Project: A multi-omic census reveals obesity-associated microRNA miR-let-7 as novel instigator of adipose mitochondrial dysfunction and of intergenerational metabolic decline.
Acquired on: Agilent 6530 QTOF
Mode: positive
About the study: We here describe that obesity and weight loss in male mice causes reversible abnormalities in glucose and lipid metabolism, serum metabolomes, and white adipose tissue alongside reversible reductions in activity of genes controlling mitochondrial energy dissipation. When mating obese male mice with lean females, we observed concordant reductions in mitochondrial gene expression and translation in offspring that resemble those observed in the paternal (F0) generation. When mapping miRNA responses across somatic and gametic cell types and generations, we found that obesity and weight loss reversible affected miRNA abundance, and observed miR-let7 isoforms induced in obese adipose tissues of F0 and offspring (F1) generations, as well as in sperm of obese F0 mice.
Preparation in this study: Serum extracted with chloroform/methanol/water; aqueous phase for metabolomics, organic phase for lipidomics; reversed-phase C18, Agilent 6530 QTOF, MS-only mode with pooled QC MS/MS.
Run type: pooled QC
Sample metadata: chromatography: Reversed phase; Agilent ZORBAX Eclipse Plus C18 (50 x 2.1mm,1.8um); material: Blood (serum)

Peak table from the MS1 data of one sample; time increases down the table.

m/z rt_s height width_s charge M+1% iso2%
211.985 109 1.4e3 5 - - -
408.006 109 1.2e3 1 - - -
302.046 109 1.1e3 4 - - -
150.060 109 9.8e2 4 - - -
263.024 109 6.7e2 2 - - -
379.046 109 4.2e3 3 1 17 -
322.109 109 2.8e3 3 - - -
119.034 109 2.8e3 4 - - -
393.035 109 2.0e3 3 - - -
156.981 109 1.8e3 7 - - -
289.973 109 1.8e3 4 - - -
119.084 109 8.8e2 3 - - -
212.985 109 8.6e2 2 - - -
111.015 109 8.5e2 6 - - -
290.983 109 7.5e2 3 - - -
223.990 109 6.8e2 8 - - -
281.026 110 1.5e3 3 - - -
215.984 110 9.6e2 4 - - -
280.035 110 9.5e2 4 - - -
331.003 110 8.6e2 4 - - -
161.003 110 7.7e2 8 - - -
218.961 110 7.3e2 2 - - -
159.026 110 6.9e2 3 - - -
255.003 110 3.0e3 5 - - -
175.116 110 1.5e3 4 - - -
144.066 110 1.1e3 4 - - -
230.025 110 2.3e3 6 - - -
162.111 110 1.5e3 3 - - -
76.040 110 1.0e3 3 - - -
441.078 110 9.8e2 4 - - -
194.117 110 8.8e2 10 - - -
230.022 111 2.8e3 3 - - -
188.998 111 2.3e3 4 - - -
90.504 111 1.0e3 4 - - -
130.085 111 7.9e2 2 - - -
198.007 111 2.1e3 6 - - -
170.090 111 6.9e2 3 - - -
245.162 111 3.3e3 4 - - -
230.154 111 1.3e3 2 - - -
262.127 111 1.3e3 2 - - -
292.120 111 9.2e2 2 - - -
238.982 111 9.1e2 3 - - -
207.005 111 8.8e2 2 - - -
456.234 111 7.8e2 2 - - -
233.020 111 7.7e2 3 - - -
169.058 112 3.6e3 2 - - -
129.066 112 2.2e3 2 - - -
292.114 112 9.4e2 2 - - -
84.959 112 6.8e2 3 - - -
158.002 112 3.8e3 4 - - -
361.137 112 2.9e3 4 1 19 -
348.139 112 1.7e3 3 - - -
130.008 112 1.6e3 3 - - -
186.076 112 8.0e2 5 - - -
174.956 112 7.2e2 5 - - -
116.977 112 7.1e2 3 - - -
130.051 112 1.3e3 3 - - -
103.038 112 1.2e3 12 - - -
195.995 112 9.0e2 3 - - -
154.048 113 3.3e3 3 - - -
316.136 113 2.8e3 3 1 19 -
154.971 113 8.9e2 3 - - -
191.117 113 6.8e2 2 - - -
90.055 113 2.7e3 3 - - -
208.063 113 7.1e2 3 - - -
188.050 113 1.3e3 5 - - -
261.028 113 1.1e3 4 - - -
72.938 113 9.7e2 11 - - -
133.011 113 8.6e2 2 - - -
216.044 113 8.3e2 2 - - -
210.111 113 8.1e2 2 - - -
189.008 114 2.3e3 5 - - -
224.128 114 1.4e3 17 - - -
307.083 114 1.2e3 7 - - -
231.071 114 1.1e3 4 - - -
204.982 114 1.1e3 3 - - -
147.108 114 1.1e3 6 - - -
293.052 114 9.8e2 3 - - -
271.109 114 7.5e2 2 - - -
357.999 114 7.1e2 3 - - -
61.008 114 2.7e3 5 - - -
43.018 114 2.4e3 3 - - -
285.006 114 1.2e3 4 - - -
176.044 114 9.7e2 3 - - -
230.157 114 9.6e2 5 - - -
263.069 114 8.5e2 3 - - -
113.964 114 2.9e3 4 - - -
145.050 114 2.9e3 5 - - -
263.024 114 1.7e3 3 - - -
98.984 114 1.7e3 10 - - -
204.979 114 1.4e3 2 - - -
69.034 114 1.2e3 4 - - -
134.027 114 1.1e3 2 - - -
253.063 114 9.9e2 2 - - -
119.088 114 9.3e2 6 - - -
61.039 114 9.2e2 6 - - -
164.994 114 8.8e2 3 - - -
124.989 114 7.7e2 3 - - -
241.026 115 3.9e3 3 - - -
105.054 115 3.5e3 3 - - -
